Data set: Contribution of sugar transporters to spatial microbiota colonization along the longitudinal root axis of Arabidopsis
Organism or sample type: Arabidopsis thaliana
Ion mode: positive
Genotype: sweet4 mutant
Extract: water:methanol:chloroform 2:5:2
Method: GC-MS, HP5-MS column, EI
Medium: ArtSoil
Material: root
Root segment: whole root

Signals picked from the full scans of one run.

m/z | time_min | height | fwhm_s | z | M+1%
287.1 | 14.70 | 4.0e3 | 2 | - | -
369.1 | 14.70 | 3.2e3 | 2 | - | -
290.1 | 14.70 | 6.1e3 | 2 | - | -
368.1 | 14.70 | 2.2e3 | 2 | - | -
347.1 | 14.74 | 2.9e3 | 3 | - | -
91.0 | 14.74 | 4.4e3 | 3 | - | -
334.1 | 14.75 | 6.2e3 | 2 | - | -
432.2 | 14.75 | 5.8e3 | 2 | - | -
254.1 | 14.75 | 4.1e3 | 2 | - | -
97.0 | 14.75 | 3.9e3 | 3 | - | -
112.0 | 14.75 | 3.7e3 | 2 | - | -
196.0 | 14.75 | 3.5e3 | 2 | - | -
350.1 | 14.75 | 3.5e3 | 2 | - | -
180.0 | 14.75 | 3.1e3 | 2 | - | -
182.0 | 14.75 | 2.8e3 | 2 | - | -
273.1 | 14.75 | 2.7e3 | 2 | - | -
381.1 | 14.75 | 2.4e3 | 2 | 1 | 42
289.1 | 14.75 | 2.2e3 | 2 | - | -
210.1 | 14.75 | 2.1e4 | 2 | 1 | 21
102.1 | 14.75 | 1.9e4 | 2 | - | -
186.1 | 14.75 | 1.9e4 | 2 | - | -
172.1 | 14.75 | 1.7e4 | 2 | - | -
243.1 | 14.75 | 1.7e4 | 2 | - | -
83.0 | 14.75 | 1.7e4 | 2 | - | -
464.2 | 14.75 | 1.5e4 | 2 | 1 | 43
128.1 | 14.75 | 1.4e4 | 2 | - | -
256.1 | 14.75 | 1.2e4 | 2 | - | -
132.1 | 14.75 | 1.2e4 | 2 | - | -
265.1 | 14.75 | 1.2e4 | 2 | 1 | 27
333.1 | 14.75 | 1.1e4 | 2 | - | -
331.1 | 14.75 | 9.8e3 | 3 | - | -
228.1 | 14.75 | 9.1e3 | 2 | - | -
242.1 | 14.75 | 9.0e3 | 2 | - | -
113.0 | 14.75 | 8.9e3 | 2 | - | -
169.0 | 14.75 | 7.9e3 | 2 | - | -
214.1 | 14.75 | 7.8e3 | 2 | - | -
187.0 | 14.75 | 7.2e3 | 2 | - | -
144.0 | 14.75 | 7.1e3 | 2 | - | -
240.1 | 14.75 | 6.9e3 | 2 | - | -
99.0 | 14.75 | 6.8e3 | 2 | - | -
87.0 | 14.75 | 6.5e3 | 3 | - | -
200.0 | 14.75 | 6.4e3 | 2 | - | -
85.0 | 14.75 | 5.9e3 | 3 | - | -
151.0 | 14.75 | 5.9e3 | 2 | - | -
67.0 | 14.75 | 5.1e3 | 3 | - | -
84.0 | 14.75 | 5.1e3 | 3 | - | -
241.1 | 14.75 | 4.5e3 | 3 | - | -
61.0 | 14.75 | 4.5e3 | 3 | - | -
433.2 | 14.75 | 4.3e3 | 3 | - | -
328.1 | 14.75 | 3.7e3 | 2 | - | -
480.3 | 14.75 | 3.4e3 | 2 | 1 | 50
111.0 | 14.75 | 3.2e3 | 2 | - | -
258.1 | 14.75 | 3.2e3 | 3 | - | -
420.2 | 14.75 | 3.0e3 | 2 | - | -
335.1 | 14.75 | 2.9e3 | 2 | - | -
523.3 | 14.75 | 2.8e3 | 2 | - | -
288.1 | 14.75 | 2.7e3 | 2 | - | -
379.1 | 14.75 | 2.6e3 | 2 | - | -
351.1 | 14.75 | 2.3e3 | 2 | - | -
237.1 | 14.75 | 2.3e3 | 2 | - | -
450.2 | 14.75 | 2.1e3 | 2 | 1 | 33
145.0 | 14.75 | 1.9e4 | 2 | - | -
466.2 | 14.75 | 1.7e4 | 2 | 1 | 39
276.1 | 14.75 | 1.7e4 | 2 | - | -
142.0 | 14.75 | 1.6e4 | 2 | - | -
215.1 | 14.75 | 1.5e4 | 2 | - | -
116.1 | 14.75 | 1.5e4 | 2 | - | -
202.1 | 14.75 | 1.5e4 | 2 | - | -
115.0 | 14.75 | 1.4e4 | 2 | - | -
344.1 | 14.75 | 1.4e4 | 2 | - | -
279.1 | 14.75 | 1.4e4 | 2 | 1 | 25
247.1 | 14.75 | 1.4e4 | 2 | - | -
332.1 | 14.75 | 1.4e4 | 2 | - | -
302.1 | 14.75 | 1.3e4 | 2 | - | -
245.1 | 14.75 | 1.3e4 | 2 | - | -
270.1 | 14.75 | 1.1e4 | 2 | - | -
268.1 | 14.75 | 1.1e4 | 2 | - | -
358.1 | 14.75 | 9.7e3 | 2 | - | -
390.2 | 14.75 | 9.7e3 | 2 | 1 | 38
345.1 | 14.75 | 9.2e3 | 2 | - | -
260.1 | 14.75 | 8.9e3 | 2 | - | -
188.1 | 14.75 | 8.3e3 | 3 | - | -
330.1 | 14.75 | 8.1e3 | 2 | - | -
304.1 | 14.75 | 8.0e3 | 2 | - | -
82.0 | 14.75 | 7.4e3 | 2 | - | -
88.1 | 14.75 | 7.2e3 | 2 | - | -
448.2 | 14.75 | 7.1e3 | 2 | - | -
336.1 | 14.75 | 7.1e3 | 2 | 1 | 30
86.0 | 14.75 | 6.0e3 | 3 | - | -
141.1 | 14.75 | 5.8e3 | 3 | - | -
261.1 | 14.75 | 5.7e3 | 2 | - | -
170.0 | 14.75 | 5.7e3 | 2 | - | -
248.1 | 14.75 | 5.7e3 | 2 | - | -
389.2 | 14.75 | 5.6e3 | 2 | - | -
290.1 | 14.75 | 5.5e3 | 2 | - | -
303.1 | 14.75 | 5.3e3 | 2 | - | -
168.1 | 14.75 | 5.0e3 | 2 | - | -
359.2 | 14.75 | 5.0e3 | 2 | - | -
271.1 | 14.75 | 4.9e3 | 2 | - | -
70.0 | 14.75 | 4.6e3 | 3 | - | -
554.3 | 14.75 | 4.5e3 | 2 | - | -
257.1 | 14.75 | 4.3e3 | 2 | - | -
198.0 | 14.75 | 4.3e3 | 2 | - | -
346.1 | 14.75 | 4.3e3 | 3 | - | -
286.1 | 14.75 | 4.2e3 | 2 | - | -
342.1 | 14.75 | 4.1e3 | 2 | - | -
393.2 | 14.75 | 4.1e3 | 2 | 1 | 41
152.0 | 14.75 | 3.5e3 | 2 | - | -
449.2 | 14.75 | 3.5e3 | 2 | - | -
360.2 | 14.75 | 3.4e3 | 2 | - | -
185.0 | 14.75 | 3.4e3 | 2 | - | -
434.2 | 14.75 | 3.3e3 | 2 | - | -
140.0 | 14.75 | 3.3e3 | 2 | - | -
98.0 | 14.75 | 3.0e3 | 2 | - | -
314.1 | 14.75 | 2.9e3 | 2 | - | -
422.2 | 14.75 | 2.8e3 | 2 | - | -
272.1 | 14.75 | 2.8e3 | 2 | - | -
110.0 | 14.75 | 2.7e3 | 3 | - | -
80.0 | 14.75 | 2.5e3 | 4 | - | -
363.1 | 14.75 | 2.4e3 | 2 | - | -
259.1 | 14.76 | 7.2e3 | 2 | - | -
316.1 | 14.76 | 4.1e3 | 2 | - | -
249.0 | 14.76 | 2.8e3 | 2 | - | -
315.1 | 14.76 | 2.7e3 | 2 | - | -
555.3 | 14.76 | 2.6e3 | 2 | - | -
68.0 | 14.76 | 2.2e3 | 3 | - | -
421.2 | 14.76 | 2.1e3 | 2 | - | -
227.0 | 14.79 | 4.4e3 | 2 | - | -
88.0 | 14.80 | 3.6e3 | 2 | - | -
128.1 | 14.80 | 1.5e4 | 2 | - | -
200.1 | 14.80 | 8.8e3 | 2 | - | -
228.1 | 14.80 | 8.1e3 | 2 | - | -
86.0 | 14.80 | 5.8e3 | 2 | - | -
146.1 | 14.80 | 5.5e3 | 2 | - | -
214.1 | 14.80 | 3.9e3 | 2 | - | -
186.0 | 14.80 | 3.0e3 | 2 | - | -
112.0 | 14.80 | 2.4e3 | 2 | - | -
272.1 | 14.80 | 2.3e3 | 2 | - | -
436.2 | 14.80 | 2.1e3 | 1 | - | -
140.0 | 14.81 | 5.7e3 | 2 | - | -
434.3 | 14.81 | 5.6e3 | 1 | - | -
329.1 | 14.81 | 3.8e3 | 2 | - | -
330.1 | 14.81 | 3.3e3 | 2 | - | -
435.2 | 14.81 | 2.9e3 | 2 | - | -
188.1 | 14.81 | 1.6e4 | 2 | - | -
403.2 | 14.81 | 4.5e3 | 2 | 1 | 40
429.2 | 14.81 | 3.2e3 | 2 | - | -
518.3 | 14.81 | 1.1e4 | 2 | 1 | 49
428.2 | 14.81 | 6.5e3 | 2 | - | -
273.1 | 14.81 | 5.7e3 | 2 | - | -
357.1 | 14.81 | 2.5e3 | 2 | - | -
155.0 | 14.82 | 8.3e3 | 2 | - | -
254.1 | 14.82 | 1.3e4 | 2 | 1 | 29
303.1 | 14.82 | 3.9e3 | 2 | - | -
356.1 | 14.82 | 2.3e3 | 2 | - | -
316.0 | 14.86 | 2.1e3 | 2 | - | -
389.1 | 14.86 | 2.4e3 | 2 | - | -
299.2 | 14.88 | 8.1e3 | 2 | - | -
155.0 | 14.89 | 3.1e3 | 3 | - | -
210.1 | 14.90 | 5.9e3 | 2 | 1 | 25
324.1 | 14.90 | 3.8e3 | 2 | 1 | 31
228.1 | 14.90 | 3.8e3 | 2 | - | -
294.0 | 14.90 | 3.6e3 | 2 | - | -
177.1 | 14.90 | 9.3e3 | 2 | - | -
221.1 | 14.90 | 8.8e3 | 2 | 1 | 27
293.1 | 14.90 | 6.9e3 | 2 | - | -
175.0 | 14.90 | 5.7e3 | 2 | - | -
172.1 | 14.90 | 5.1e3 | 2 | - | -
145.0 | 14.90 | 4.8e3 | 3 | - | -
245.1 | 14.90 | 4.7e3 | 2 | - | -
279.1 | 14.90 | 3.6e3 | 2 | - | -
88.0 | 14.90 | 2.6e3 | 2 | - | -
97.0 | 14.90 | 2.4e3 | 4 | - | -
187.1 | 14.90 | 2.3e3 | 3 | - | -
277.1 | 14.91 | 2.0e4 | 2 | - | -
191.1 | 14.91 | 1.8e4 | 2 | 1 | 24
291.1 | 14.91 | 1.8e4 | 2 | 1 | 32
305.1 | 14.91 | 1.5e4 | 2 | - | -
235.1 | 14.91 | 1.4e4 | 2 | 1 | 21
130.1 | 14.91 | 1.4e4 | 2 | - | -
201.1 | 14.91 | 1.3e4 | 2 | - | -
190.0 | 14.91 | 1.1e4 | 2 | - | -
163.1 | 14.91 | 9.6e3 | 2 | 1 | 17
231.1 | 14.91 | 9.5e3 | 2 | - | -
234.1 | 14.91 | 8.4e3 | 2 | - | -
101.0 | 14.91 | 7.9e3 | 2 | - | -
214.1 | 14.91 | 7.8e3 | 2 | - | -
203.1 | 14.91 | 7.5e3 | 3 | - | -
306.1 | 14.91 | 6.8e3 | 2 | - | -
278.1 | 14.91 | 6.5e3 | 2 | - | -
268.1 | 14.91 | 6.5e3 | 2 | - | -
186.1 | 14.91 | 6.1e3 | 2 | - | -
300.1 | 14.91 | 5.9e3 | 2 | - | -
243.1 | 14.91 | 5.6e3 | 3 | - | -
102.1 | 14.91 | 5.5e3 | 2 | - | -
337.1 | 14.91 | 5.2e3 | 2 | 1 | 34
169.0 | 14.91 | 4.8e3 | 2 | - | -
232.1 | 14.91 | 4.4e3 | 2 | - | -
246.1 | 14.91 | 4.3e3 | 2 | - | -
242.1 | 14.91 | 4.3e3 | 2 | - | -
116.0 | 14.91 | 4.3e3 | 3 | - | -
83.1 | 14.91 | 4.1e3 | 2 | - | -
115.0 | 14.91 | 3.8e3 | 3 | - | -
216.1 | 14.91 | 3.6e3 | 2 | - | -
247.1 | 14.91 | 3.5e3 | 2 | - | -
302.1 | 14.91 | 3.4e3 | 2 | - | -
365.1 | 14.91 | 3.2e3 | 2 | - | -
262.0 | 14.91 | 2.8e3 | 2 | - | -
113.0 | 14.91 | 2.8e3 | 3 | - | -
114.0 | 14.91 | 2.7e3 | 2 | - | -
178.0 | 14.91 | 2.3e3 | 2 | - | -
96.0 | 14.91 | 2.1e3 | 3 | - | -
230.1 | 14.91 | 1.5e4 | 2 | - | -
274.1 | 14.91 | 6.2e3 | 2 | - | -
376.2 | 14.91 | 6.1e3 | 2 | 1 | 40
244.1 | 14.91 | 5.2e3 | 2 | - | -
173.0 | 14.91 | 4.7e3 | 2 | - | -
273.1 | 14.91 | 4.2e3 | 2 | - | -
269.1 | 14.91 | 3.8e3 | 2 | - | -
215.1 | 14.91 | 3.8e3 | 2 | - | -
275.1 | 14.91 | 3.2e3 | 2 | - | -
259.0 | 14.91 | 2.8e3 | 2 | - | -
128.1 | 14.91 | 2.8e3 | 3 | - | -
344.1 | 14.91 | 2.7e3 | 2 | - | -
342.1 | 14.91 | 2.6e3 | 2 | - | -
347.1 | 14.91 | 2.6e3 | 2 | - | -
374.1 | 14.91 | 2.6e3 | 2 | - | -
270.1 | 14.91 | 2.5e3 | 2 | - | -
304.1 | 14.91 | 2.3e3 | 2 | - | -
333.1 | 14.91 | 2.2e3 | 2 | - | -
143.0 | 14.91 | 8.5e3 | 2 | - | -
332.1 | 14.91 | 3.3e3 | 2 | - | -
202.1 | 14.93 | 1.5e4 | 2 | - | -
328.1 | 14.93 | 7.3e3 | 2 | 1 | 31
265.0 | 14.95 | 2.8e3 | 2 | - | -
100.0 | 14.95 | 1.4e4 | 2 | - | -
179.1 | 14.95 | 1.2e4 | 2 | - | -
382.1 | 14.95 | 4.4e3 | 2 | - | -
355.1 | 14.95 | 3.0e3 | 2 | - | -
383.1 | 14.95 | 2.1e3 | 1 | 1 | 39
354.2 | 14.95 | 6.3e3 | 2 | - | -
180.0 | 14.95 | 3.0e3 | 2 | - | -
245.1 | 14.96 | 3.9e3 | 2 | - | -
299.2 | 14.97 | 3.1e3 | 2 | - | -
390.1 | 14.97 | 2.5e3 | 2 | - | -
244.0 | 15.01 | 8.0e3 | 2 | - | -
217.1 | 15.02 | 1.8e4 | 3 | - | -
307.1 | 15.02 | 5.4e3 | 2 | - | -
229.1 | 15.02 | 2.9e3 | 2 | - | -
204.1 | 15.03 | 7.6e3 | 3 | - | -
363.1 | 15.07 | 2.2e3 | 2 | - | -
188.0 | 15.07 | 3.2e3 | 4 | - | -
160.0 | 15.08 | 3.7e3 | 2 | - | -
258.1 | 15.09 | 4.0e3 | 2 | - | -
89.0 | 15.09 | 3.7e3 | 3 | - | -
133.0 | 15.09 | 1.3e4 | 3 | - | -
304.1 | 15.09 | 7.7e3 | 2 | - | -
215.1 | 15.09 | 7.5e3 | 2 | - | -
303.1 | 15.09 | 5.8e3 | 2 | - | -
257.0 | 15.09 | 4.1e3 | 2 | - | -
305.1 | 15.09 | 4.1e3 | 3 | - | -
143.0 | 15.09 | 3.8e3 | 3 | - | -
232.1 | 15.09 | 2.8e3 | 3 | - | -
243.1 | 15.09 | 2.7e3 | 2 | - | -
216.1 | 15.09 | 2.5e3 | 2 | - | -
244.0 | 15.09 | 2.5e3 | 2 | - | -
169.0 | 15.09 | 2.4e3 | 2 | - | -
405.1 | 15.09 | 2.2e3 | 2 | 1 | 37
464.2 | 15.09 | 2.2e3 | 2 | 1 | 41
359.1 | 15.10 | 1.4e4 | 2 | 1 | 34
345.1 | 15.10 | 1.1e4 | 2 | 1 | 34
259.0 | 15.10 | 8.2e3 | 2 | - | -
361.1 | 15.10 | 7.9e3 | 2 | 1 | 28
331.1 | 15.10 | 7.7e3 | 2 | - | -
449.2 | 15.10 | 7.7e3 | 2 | - | -
260.1 | 15.10 | 5.8e3 | 2 | 1 | 28
450.2 | 15.10 | 4.2e3 | 2 | - | -
419.1 | 15.10 | 3.8e3 | 2 | 1 | 41
142.0 | 15.10 | 3.7e3 | 3 | - | -
451.2 | 15.10 | 2.3e3 | 3 | 1 | 35
356.0 | 15.13 | 3.2e3 | 2 | - | -
505.1 | 15.13 | 2.8e3 | 2 | 1 | 44
281.0 | 15.13 | 1.7e4 | 2 | - | -
221.1 | 15.13 | 1.0e4 | 4 | 1 | 23
429.1 | 15.13 | 7.7e3 | 2 | - | -
503.2 | 15.13 | 7.6e3 | 2 | 1 | 49
341.0 | 15.13 | 6.6e3 | 2 | 1 | 33
282.0 | 15.13 | 5.7e3 | 2 | - | -
283.0 | 15.13 | 3.8e3 | 2 | 1 | 23
430.1 | 15.13 | 3.7e3 | 2 | - | -
415.0 | 15.13 | 3.4e3 | 2 | - | -
431.1 | 15.13 | 2.9e3 | 2 | 1 | 30
357.0 | 15.13 | 2.4e3 | 2 | - | -
355.0 | 15.13 | 7.0e3 | 2 | - | -
169.0 | 15.17 | 2.8e3 | 2 | - | -
361.2 | 15.17 | 7.7e3 | 2 | 1 | 30
204.1 | 15.17 | 6.5e3 | 2 | - | -
319.1 | 15.18 | 2.6e3 | 4 | - | -
331.1 | 15.24 | 4.9e3 | 3 | - | -
227.1 | 15.28 | 1.4e4 | 2 | 1 | 23
246.1 | 15.28 | 3.9e3 | 2 | - | -
353.1 | 15.29 | 6.8e3 | 2 | 1 | 28
333.1 | 15.32 | 6.9e3 | 3 | - | -
292.1 | 15.33 | 7.4e3 | 2 | - | -
155.0 | 15.33 | 3.4e3 | 3 | - | -
150.0 | 15.33 | 2.9e3 | 3 | - | -
231.1 | 15.33 | 2.0e4 | 2 | 1 | 26
131.0 | 15.33 | 1.8e4 | 3 | - | -
203.1 | 15.33 | 1.7e4 | 2 | - | -
361.2 | 15.33 | 1.5e4 | 2 | 1 | 32
319.1 | 15.33 | 1.4e4 | 2 | 1 | 30
435.2 | 15.33 | 1.4e4 | 2 | 1 | 35
143.0 | 15.33 | 1.1e4 | 2 | - | -
169.1 | 15.33 | 1.1e4 | 2 | - | -
221.1 | 15.33 | 1.0e4 | 2 | 1 | 24
130.0 | 15.33 | 9.8e3 | 2 | - | -
157.0 | 15.33 | 9.6e3 | 2 | - | -
271.1 | 15.33 | 8.5e3 | 2 | 1 | 29
101.0 | 15.33 | 6.9e3 | 2 | - | -
229.1 | 15.33 | 5.8e3 | 2 | - | -
332.1 | 15.33 | 5.6e3 | 2 | - | -
89.0 | 15.33 | 4.9e3 | 2 | - | -
331.1 | 15.33 | 4.8e3 | 2 | - | -
244.1 | 15.33 | 4.6e3 | 2 | - | -
230.1 | 15.33 | 4.3e3 | 2 | - | -
215.0 | 15.33 | 4.3e3 | 2 | - | -
175.0 | 15.33 | 4.0e3 | 2 | 1 | 22
145.0 | 15.33 | 4.0e3 | 2 | - | -
265.1 | 15.33 | 3.9e3 | 2 | 1 | 31
393.1 | 15.33 | 3.8e3 | 2 | - | -
113.0 | 15.33 | 3.8e3 | 2 | - | -
303.1 | 15.33 | 3.8e3 | 2 | - | -
115.0 | 15.33 | 3.7e3 | 2 | - | -
142.0 | 15.33 | 3.7e3 | 3 | - | -
161.0 | 15.33 | 3.5e3 | 2 | 1 | 21
163.0 | 15.33 | 3.4e3 | 2 | 1 | 20
293.1 | 15.33 | 3.4e3 | 3 | - | -
334.1 | 15.33 | 2.9e3 | 3 | - | -
87.0 | 15.33 | 2.5e3 | 3 | - | -
171.0 | 15.33 | 2.3e3 | 3 | - | -
158.0 | 15.33 | 2.3e3 | 2 | - | -
173.0 | 15.33 | 2.2e3 | 2 | - | -
243.1 | 15.34 | 1.4e4 | 2 | - | -
291.1 | 15.34 | 1.3e4 | 2 | - | -
190.1 | 15.34 | 1.3e4 | 2 | - | -
345.1 | 15.34 | 1.1e4 | 2 | 1 | 32
317.1 | 15.34 | 8.8e3 | 2 | - | -
233.1 | 15.34 | 6.4e3 | 2 | 1 | 23
116.0 | 15.34 | 5.5e3 | 2 | - | -
245.1 | 15.34 | 5.0e3 | 2 | - | -
347.1 | 15.34 | 4.8e3 | 2 | 1 | 26
177.0 | 15.34 | 3.7e3 | 2 | - | -
318.1 | 15.34 | 3.7e3 | 2 | - | -
170.0 | 15.34 | 3.6e3 | 2 | - | -
135.0 | 15.34 | 3.6e3 | 3 | - | -
257.0 | 15.34 | 2.8e3 | 2 | - | -
159.0 | 15.34 | 2.8e3 | 2 | - | -
242.1 | 15.34 | 2.8e3 | 2 | - | -
81.0 | 15.34 | 2.7e3 | 2 | - | -
102.0 | 15.34 | 2.6e3 | 3 | - | -
144.0 | 15.34 | 2.5e3 | 2 | - | -
200.1 | 15.34 | 2.9e3 | 2 | - | -
99.0 | 15.34 | 2.5e3 | 2 | - | -
279.1 | 15.34 | 2.5e3 | 2 | - | -
174.0 | 15.34 | 2.3e3 | 2 | - | -
247.1 | 15.39 | 3.7e3 | 2 | 1 | 26
201.1 | 15.39 | 3.6e3 | 6 | - | -
293.2 | 15.44 | 8.6e3 | 2 | 1 | 33
211.0 | 15.46 | 7.6e3 | 2 | 1 | 21
243.1 | 15.46 | 5.4e3 | 2 | 1 | 24
340.0 | 15.47 | 3.5e3 | 1 | 1 | 33
447.1 | 15.49 | 3.6e3 | 2 | 1 | 43
332.1 | 15.49 | 2.8e3 | 2 | - | -
327.1 | 15.49 | 3.9e3 | 2 | 1 | 25
110.0 | 15.49 | 2.2e3 | 3 | - | -
411.1 | 15.50 | 2.8e3 | 2 | 1 | 43
174.0 | 15.51 | 4.0e3 | 2 | - | -
171.0 | 15.51 | 3.2e3 | 2 | - | -
230.1 | 15.51 | 4.4e3 | 2 | - | -
117.0 | 15.53 | 1.5e4 | 3 | - | -
116.0 | 15.53 | 7.8e3 | 2 | - | -
161.1 | 15.53 | 3.5e3 | 2 | 1 | 20
118.0 | 15.53 | 2.7e3 | 4 | - | -
128.0 | 15.53 | 2.2e3 | 3 | - | -
361.2 | 15.53 | 1.0e4 | 2 | 1 | 36
156.0 | 15.53 | 2.7e3 | 2 | - | -
247.0 | 15.53 | 2.3e3 | 3 | - | -
286.2 | 15.54 | 5.8e3 | 2 | 1 | 26
157.0 | 15.55 | 8.4e3 | 2 | 1 | 18
229.1 | 15.55 | 7.3e3 | 2 | - | -
291.1 | 15.55 | 4.8e3 | 2 | - | -
245.1 | 15.55 | 4.2e3 | 2 | - | -
220.0 | 15.55 | 3.2e3 | 2 | - | -
102.0 | 15.55 | 2.8e3 | 3 | - | -
231.1 | 15.55 | 2.6e3 | 4 | - | -
189.0 | 15.55 | 1.5e4 | 2 | - | -
307.1 | 15.55 | 1.5e4 | 2 | 1 | 25
277.1 | 15.55 | 1.3e4 | 2 | 1 | 29
204.1 | 15.55 | 1.3e4 | 4 | - | -
359.1 | 15.55 | 1.2e4 | 2 | 1 | 34
